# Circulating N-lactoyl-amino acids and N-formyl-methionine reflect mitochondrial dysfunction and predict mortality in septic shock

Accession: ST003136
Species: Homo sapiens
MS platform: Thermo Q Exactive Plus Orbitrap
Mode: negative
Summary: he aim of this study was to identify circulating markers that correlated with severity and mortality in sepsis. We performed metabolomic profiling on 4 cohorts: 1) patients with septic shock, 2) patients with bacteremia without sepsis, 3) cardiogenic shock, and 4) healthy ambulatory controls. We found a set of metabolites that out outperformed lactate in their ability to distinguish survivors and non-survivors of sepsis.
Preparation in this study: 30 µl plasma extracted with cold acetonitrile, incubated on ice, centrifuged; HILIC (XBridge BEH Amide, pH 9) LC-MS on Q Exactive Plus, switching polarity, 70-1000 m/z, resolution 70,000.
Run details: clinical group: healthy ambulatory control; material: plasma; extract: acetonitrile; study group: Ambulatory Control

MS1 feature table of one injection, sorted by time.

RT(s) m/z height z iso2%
224 108.020 2.5e5 - -
224 187.003 2.4e5 - -
224 132.055 2.1e5 - -
224 220.115 1.9e5 - -
224 255.160 1.9e5 - -
224 103.036 1.8e5 - -
224 327.021 1.8e5 - -
224 186.984 1.8e5 - -
224 159.030 1.6e5 - -
224 130.051 1.6e5 - -
224 234.081 1.4e5 - -
224 411.203 1.4e5 - -
224 165.042 1.3e5 - -
224 206.017 1.3e5 - -
224 103.052 1.2e5 - -
224 186.114 1.2e5 - -
224 231.050 1.1e5 - -
224 137.024 1.1e5 - -
224 152.002 1.1e5 - -
224 210.033 1.1e5 - -
224 269.212 1.1e5 - -
224 274.098 1.1e5 - -
224 122.025 9.6e4 - -
224 278.113 9.3e4 - -
224 188.093 8.7e4 - -
224 231.068 7.9e4 - -
224 116.072 7.6e4 - -
224 138.020 7.0e4 - -
224 91.051 6.4e4 - -
224 297.244 6.2e4 - -
224 170.046 5.8e4 - -
224 182.950 5.7e4 - -
224 124.040 5.5e4 - -
224 361.151 5.3e4 - -
224 127.076 4.6e4 - -
224 140.035 4.5e4 - -
224 145.087 4.3e4 - -
224 123.020 4.0e4 - -
225 314.056 5.1e5 2 -
225 167.046 4.6e5 1 -
225 103.075 3.5e5 - -
225 249.061 3.1e5 - -
225 284.991 2.6e5 - -
225 180.034 2.4e5 - -
225 253.083 2.2e5 - -
225 158.046 1.9e5 - -
225 328.999 1.9e5 - -
225 290.644 1.8e5 - -
225 250.024 1.8e5 - -
225 195.033 1.6e5 - -
225 112.040 1.5e5 - -
225 143.071 1.3e5 - -
225 328.002 1.1e5 - -
225 303.002 1.1e5 - -
225 202.109 9.8e4 - -
225 248.064 8.6e4 - -
225 141.031 6.9e4 - -
225 106.095 6.6e4 - -
225 159.103 6.6e4 - -
225 189.000 5.9e4 - -
226 322.093 4.0e5 - -
226 230.997 3.9e5 - -
226 139.007 1.8e5 - -
226 267.035 1.4e5 - -
226 406.975 1.2e5 - -
226 184.062 1.2e5 - -
226 337.058 1.2e5 - -
226 629.119 9.1e4 - -
226 297.028 9.0e4 - -
226 88.041 8.9e4 - -
226 585.129 8.3e4 - -
226 243.160 7.7e4 - -
226 278.938 5.9e4 - -
226 111.009 5.8e4 - -
226 369.083 5.2e4 - -
226 110.036 5.1e4 - -
227 233.084 5.8e5 1 -
227 128.047 4.0e5 - -
227 305.034 3.2e5 - -
227 100.004 2.6e5 - -
227 305.055 2.1e5 - -
227 479.229 1.5e5 - -
227 500.279 1.4e5 - -
227 230.023 9.7e4 - -
227 259.013 9.4e4 - -
227 183.052 9.3e4 - -
227 262.014 9.2e4 - -
227 118.041 7.9e4 - -
227 253.145 6.8e4 - -
227 314.906 6.7e4 - -
227 105.038 4.4e4 - -
228 283.069 4.5e5 - -
228 232.976 3.3e5 - -
228 204.088 2.0e5 - -
228 292.061 1.8e5 - -
228 217.108 1.6e5 - -
228 130.087 1.5e5 - -
228 232.088 1.4e5 - -
228 236.103 1.1e5 - -
228 177.041 1.1e5 - -
228 381.132 1.1e5 - -
228 325.166 9.3e4 - -
228 143.131 8.9e4 - -
228 344.157 8.4e4 - -
228 251.040 8.3e4 - -
228 289.189 8.2e4 - -
228 287.090 8.2e4 - -
228 164.023 8.0e4 - -
228 296.644 7.4e4 - -
228 327.163 6.9e4 - -
228 118.970 4.6e4 - -
230 100.023 8.6e5 - -
230 116.929 7.2e5 - -
230 261.088 6.4e5 - -
230 208.935 6.3e5 - -
230 227.104 5.4e5 - -
230 135.895 5.3e5 - -
230 160.936 5.0e5 - -
230 539.250 4.4e5 1 -
230 144.013 3.9e5 - -
230 242.044 3.4e5 - -
230 229.120 2.8e5 - -
230 174.964 2.7e5 - -
230 132.900 2.6e5 - -
230 210.932 2.6e5 - -
230 300.019 2.6e5 - -
230 144.103 2.3e5 - -
230 312.909 1.9e5 - -
230 307.066 1.8e5 - -
230 220.062 1.5e5 - -
230 265.057 1.4e5 - -
230 116.973 1.4e5 - -
230 222.968 1.3e5 - -
230 179.056 1.2e5 - -
230 343.067 1.1e5 - -
230 244.041 1.1e5 - -
230 159.939 1.0e5 - -
230 197.046 1.0e5 - -
230 309.652 8.9e4 - -
230 226.024 8.7e4 - -
230 187.061 7.8e4 - -
230 343.140 7.7e4 - -
230 117.929 7.5e4 - -
230 167.837 7.3e4 - -
230 323.134 6.9e4 - -
230 209.934 6.3e4 - -
230 303.652 6.0e4 - -
230 236.928 5.8e4 - -
230 473.276 4.4e4 - -
230 280.937 4.0e4 - -
231 315.042 8.0e5 1 -
231 213.017 7.6e5 1 35
231 194.906 7.4e5 - -
231 193.035 6.3e5 - -
231 224.028 5.0e5 - -
231 252.942 4.3e5 - -
231 343.995 3.4e5 1 -
231 220.971 3.1e5 - -
231 345.165 3.1e5 2 -
231 181.072 2.1e5 - -
231 448.162 1.9e5 - -
231 254.939 1.8e5 - -
231 219.037 1.7e5 - -
231 121.051 1.7e5 - -
231 137.892 1.7e5 - -
231 262.039 1.7e5 - -
231 238.913 1.4e5 - -
231 615.139 1.4e5 - -
231 163.007 1.3e5 - -
231 157.028 1.3e5 - -
231 235.068 1.2e5 - -
231 289.637 1.2e5 - -
231 195.906 1.2e5 - -
231 319.045 1.1e5 - -
231 251.946 1.0e5 - -
231 401.182 1.0e5 - -
231 251.095 9.8e4 - -
231 355.069 8.9e4 - -
231 166.835 8.0e4 - -
231 253.942 7.8e4 - -
231 291.084 7.2e4 - -
231 302.644 7.1e4 - -
231 179.038 5.7e4 - -
231 173.968 5.3e4 - -
231 183.016 4.5e4 - -
231 222.991 4.2e4 - -
231 154.062 4.0e4 - -
231 233.155 4.0e4 - -
232 96.970 7.8e5 - -
232 298.043 4.2e5 - -
232 276.978 3.2e5 - -
232 167.035 2.7e5 - -
232 195.053 2.6e5 - -
232 231.028 2.3e5 - -
232 175.025 2.2e5 - -
232 627.375 2.1e5 - -
232 154.881 2.0e5 - -
232 164.840 1.9e5 - -
232 441.083 1.8e5 - -
232 147.047 1.7e5 - -
232 186.077 1.5e5 - -
232 372.050 1.5e5 - -
232 303.050 1.3e5 - -
232 278.975 1.3e5 - -
232 283.637 1.1e5 - -
232 371.105 1.1e5 - -
232 259.076 1.1e5 - -
232 171.114 9.3e4 - -
232 258.992 8.4e4 - -
232 142.087 8.0e4 - -
232 275.982 7.7e4 - -
232 166.861 7.5e4 - -
232 267.124 6.8e4 - -
232 233.025 6.4e4 - -
232 87.020 6.3e4 - -
232 221.035 6.2e4 - -
232 173.093 5.2e4 - -
232 231.045 4.4e4 - -
232 122.976 4.3e4 - -
233 152.884 5.6e5 - -
233 150.887 5.4e5 - -
233 299.069 5.1e5 - -
233 214.077 5.0e5 - -
233 201.027 3.6e5 - -
233 300.058 3.4e5 2 -
233 267.074 2.9e5 - -
233 208.845 2.7e5 - -
233 162.843 2.5e5 - -
233 115.015 2.3e5 - -
233 158.021 2.3e5 - -
233 175.018 1.8e5 - -
233 308.078 1.8e5 - -
233 601.123 1.7e5 - -
233 399.166 1.7e5 - -
233 140.913 1.7e5 - -
233 332.077 1.3e5 - -
233 272.795 1.2e5 - -
233 263.095 1.1e5 - -
233 200.986 1.1e5 - -
233 329.923 9.3e4 - -
233 225.113 8.7e4 - -
233 173.057 8.5e4 - -
233 296.100 7.4e4 - -
233 128.999 7.2e4 - -
233 155.046 6.4e4 - -
233 224.819 6.3e4 - -
233 294.994 6.1e4 - -
233 277.978 5.8e4 - -
233 162.023 5.7e4 - -
233 159.024 5.6e4 - -
233 275.036 5.5e4 - -
233 214.837 5.4e4 - -
233 288.770 5.2e4 - -
233 114.031 5.0e4 - -
233 300.067 5.0e4 - -
233 371.135 4.7e4 - -
233 92.899 4.2e4 - -
235 195.811 8.5e5 - -
235 87.045 5.8e5 - -
235 251.129 5.8e5 1 -
235 199.038 5.5e5 - -
235 199.805 4.9e5 - -
235 160.842 4.6e5 - -
235 162.839 4.4e5 - -
235 599.144 3.7e5 1 -
235 525.271 3.5e5 1 -
235 325.093 2.6e5 - -
235 284.775 2.1e5 - -
235 212.840 2.0e5 - -
235 229.089 1.8e5 - -
235 286.772 1.6e5 - -
235 196.038 1.5e5 - -
235 355.104 1.4e5 - -
235 153.869 1.3e5 - -
235 241.145 1.3e5 - -
235 189.034 1.2e5 - -
235 148.991 1.0e5 - -
235 176.961 9.5e4 - -
235 177.023 9.0e4 - -
235 324.763 8.6e4 - -
235 169.834 7.5e4 - -
235 330.754 6.4e4 - -
235 168.858 6.1e4 - -
235 227.129 5.9e4 - -
235 229.049 5.2e4 - -
235 170.833 5.1e4 - -
235 276.932 4.9e4 - -
235 476.183 4.4e4 - -
235 135.971 4.2e4 - -
236 210.843 3.8e5 - -
236 266.804 3.5e5 - -
236 173.004 1.9e5 - -
236 201.035 1.5e5 - -
236 229.145 1.4e5 - -
236 130.957 1.4e5 - -
236 325.081 9.2e4 - -
236 226.817 9.1e4 - -
236 269.051 9.1e4 - -
236 386.716 7.7e4 - -
236 175.001 7.3e4 - -
236 329.153 6.1e4 - -
236 132.954 5.6e4 - -
236 233.103 5.4e4 - -
236 173.045 5.2e4 - -
236 442.677 4.5e4 - -
236 460.648 4.3e4 - -
236 239.093 4.1e4 - -
237 201.054 8.1e5 1 34
237 99.046 6.3e5 - -
237 268.801 6.2e5 - -
237 191.020 4.0e5 - -
237 270.798 3.9e5 - -
237 330.919 3.7e5 1 41
237 98.967 2.7e5 - -
237 326.760 1.7e5 - -
237 328.757 1.4e5 - -
237 282.778 1.3e5 - -
237 413.070 1.1e5 - -
237 328.994 8.1e4 - -
237 342.734 7.9e4 - -
237 566.334 7.3e4 - -
237 384.719 7.3e4 - -
237 344.731 7.2e4 - -
237 236.057 6.3e4 - -
237 276.629 6.2e4 - -
237 83.050 5.9e4 - -
237 116.072 5.8e4 - -
237 444.674 5.4e4 - -
237 388.713 5.0e4 - -
237 228.814 4.7e4 - -
237 359.135 4.6e4 - -
237 402.689 4.5e4 - -
237 446.671 3.6e4 - -
238 292.040 6.6e5 1 -
238 279.099 3.2e5 - -
238 232.976 3.2e5 - -
238 172.098 1.8e5 - -
238 118.918 1.6e5 - -
238 326.089 1.5e5 - -
238 461.055 1.3e5 - -
238 194.082 1.1e5 - -
238 121.944 9.4e4 - -
238 100.946 9.3e4 - -
238 342.084 7.0e4 - -
238 273.092 6.8e4 - -
238 318.020 6.6e4 - -
238 171.832 4.1e4 - -
240 131.071 3.6e5 - -
240 314.074 2.0e5 - -
240 629.155 1.6e5 - -
240 127.001 6.3e4 - -
240 74.962 4.3e4 - -
241 230.997 1.8e5 - -
241 185.022 7.0e4 - -
241 164.039 7.0e4 - -
241 583.313 5.5e4 - -
241 171.078 4.0e4 - -
242 84.951 7.2e5 - -
242 227.104 3.6e5 - -
242 215.068 2.2e5 - -
242 147.030 1.7e5 - -
242 209.013 1.5e5 - -
242 261.008 1.4e5 - -
242 273.107 1.3e5 - -
242 245.114 1.1e5 - -
242 187.073 9.7e4 - -
242 285.071 9.4e4 - -
242 171.066 4.3e4 - -
243 539.250 7.9e5 1 -
243 91.029 7.6e5 - -
243 239.059 7.1e5 - -
243 165.019 5.0e5 - -
243 188.056 5.0e5 - -
243 443.156 4.6e5 1 -
243 116.051 3.9e5 - -
243 235.045 2.8e5 - -
243 241.057 2.0e5 - -
243 182.032 2.0e5 - -
243 327.109 1.9e5 - -
243 212.969 1.5e5 - -
243 319.067 1.3e5 - -
243 142.066 1.1e5 - -
243 243.018 9.7e4 - -
245 397.088 6.2e5 - -
245 319.000 4.3e5 - -
245 487.113 3.2e5 - -
245 541.266 2.5e5 - -
245 192.998 2.4e5 - -
245 436.914 1.2e5 - -
245 283.119 7.8e4 - -
246 131.035 7.7e5 - -
246 105.045 5.5e5 - -
246 276.077 4.3e5 1 39
246 320.997 3.6e5 - -
246 277.015 3.5e5 - -
246 376.959 3.3e5 - -
246 174.038 2.8e5 - -
246 400.098 2.1e5 - -
246 282.034 1.8e5 - -
246 396.091 1.5e5 - -
